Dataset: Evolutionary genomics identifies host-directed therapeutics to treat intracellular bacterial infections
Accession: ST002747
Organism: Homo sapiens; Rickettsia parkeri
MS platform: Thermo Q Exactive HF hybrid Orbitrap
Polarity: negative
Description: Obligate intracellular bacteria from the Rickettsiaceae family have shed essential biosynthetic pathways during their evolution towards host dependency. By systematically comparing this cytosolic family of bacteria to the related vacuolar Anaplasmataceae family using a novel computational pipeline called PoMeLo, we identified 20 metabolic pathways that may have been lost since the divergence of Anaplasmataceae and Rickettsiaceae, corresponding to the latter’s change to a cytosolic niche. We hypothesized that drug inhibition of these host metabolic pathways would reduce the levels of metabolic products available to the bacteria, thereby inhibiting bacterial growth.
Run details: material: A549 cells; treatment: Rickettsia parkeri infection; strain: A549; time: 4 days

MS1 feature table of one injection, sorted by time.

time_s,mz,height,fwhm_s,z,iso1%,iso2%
181,685.563,3.0e5,4,-,-,-
181,353.200,2.7e5,5,-,-,-
181,437.291,2.5e5,5,-,-,-
181,233.154,2.4e5,6,-,-,-
181,455.213,2.2e5,6,-,-,-
181,340.203,2.0e5,2,-,-,-
181,349.236,1.5e6,4,1,24,-
181,585.487,1.2e6,3,1,38,-
181,377.236,9.9e5,4,-,-,-
181,431.239,9.3e5,4,-,-,-
181,327.254,8.3e5,2,-,-,-
181,466.301,7.7e5,4,-,-,-
181,668.493,5.2e5,3,-,-,-
181,439.238,4.3e5,5,-,-,-
181,633.344,3.4e5,4,-,-,-
181,221.154,3.2e5,6,-,-,-
181,472.240,3.0e5,6,-,-,-
181,653.474,3.0e5,3,-,-,-
181,282.575,2.7e5,4,-,-,-
181,292.192,2.3e5,5,-,-,-
182,367.244,1.5e6,10,1,22,-
182,378.276,1.0e6,52,-,-,-
182,481.331,3.8e5,5,-,-,-
182,381.174,3.1e5,3,-,-,-
182,580.386,3.1e5,4,-,-,-
182,422.350,4.0e5,2,-,-,-
182,393.295,3.2e5,5,-,-,-
182,521.241,2.9e5,5,-,-,-
182,473.282,2.8e5,6,-,-,-
183,560.336,3.4e5,2,-,-,-
183,675.390,3.2e5,6,-,-,-
184,453.322,3.0e5,2,-,-,-
184,561.304,2.9e5,3,-,-,-
184,239.059,2.1e5,2,-,-,-
185,523.263,7.0e5,4,-,-,-
185,551.286,5.6e5,5,-,-,-
185,223.028,3.1e5,3,-,-,-
185,615.295,4.3e5,4,-,-,-
185,312.172,2.4e5,5,-,-,-
185,242.176,8.4e5,3,-,-,-
185,492.362,4.1e5,4,-,-,-
185,1035.602,3.9e5,3,-,-,-
185,1420.911,3.4e5,2,-,-,-
185,1442.896,3.4e5,3,-,-,-
185,299.259,2.5e5,2,-,-,-
186,492.109,1.8e6,2,-,-,-
186,989.671,1.6e6,3,1,66,27
186,494.105,1.5e6,2,1,43,-
186,301.792,8.2e5,3,-,-,-
186,549.337,6.3e5,3,-,-,-
186,1018.722,5.7e5,2,-,-,-
186,228.070,4.5e5,9,-,-,-
186,257.819,4.1e5,2,-,-,-
186,1478.966,3.6e5,2,-,-,-
186,466.492,3.3e5,2,-,-,-
186,269.212,3.0e5,6,-,-,-
186,352.213,2.7e5,3,-,-,-
186,623.294,2.1e5,3,-,-,-
186,797.580,1.3e6,4,1,53,21
186,339.200,6.0e5,18,-,-,-
187,441.322,1.3e6,3,1,36,-
187,427.306,7.0e5,2,1,28,-
187,629.311,6.2e5,4,1,35,-
187,650.356,5.3e5,4,1,55,-
187,383.317,3.4e5,3,-,-,-
187,525.260,2.2e5,4,-,-,-
187,550.283,1.6e6,5,-,-,-
187,639.271,3.2e5,1,-,-,-
187,270.252,2.8e5,5,-,-,-
188,393.295,3.0e5,18,-,-,-
188,363.252,2.8e5,2,-,-,-
188,613.524,2.1e5,2,-,-,-
188,462.290,8.3e5,2,-,-,-
188,478.330,2.4e5,3,-,-,-
190,956.121,4.8e5,2,-,-,-
190,448.310,2.0e5,3,-,-,-
190,471.270,3.7e5,3,-,-,-
191,389.267,8.1e5,3,1,22,-
191,639.542,6.3e5,3,1,53,16
191,403.252,2.8e5,6,-,-,-
191,375.252,2.6e5,3,1,20,-
191,457.255,2.1e5,4,-,-,-
191,417.278,2.0e5,3,-,-,-
191,690.183,9.5e5,3,1,25,15
191,640.399,2.4e5,3,-,-,-
192,524.323,2.7e5,2,-,-,-
192,644.394,2.3e5,2,-,-,-
192,242.176,1.6e6,3,1,15,-
192,467.320,1.3e6,2,1,31,-
192,634.297,9.2e5,2,1,25,-
192,375.275,1.9e5,39,-,-,-
193,393.285,3.5e5,16,-,-,-
193,544.386,2.3e5,3,1,38,-
193,386.328,2.0e5,2,-,-,-
193,451.310,1.2e6,3,1,25,-
193,580.363,5.2e5,4,1,32,-
194,478.330,6.2e5,3,1,23,-
194,492.316,2.0e5,3,-,-,-
194,446.331,1.6e6,3,1,25,-
194,439.322,6.2e5,2,1,30,-
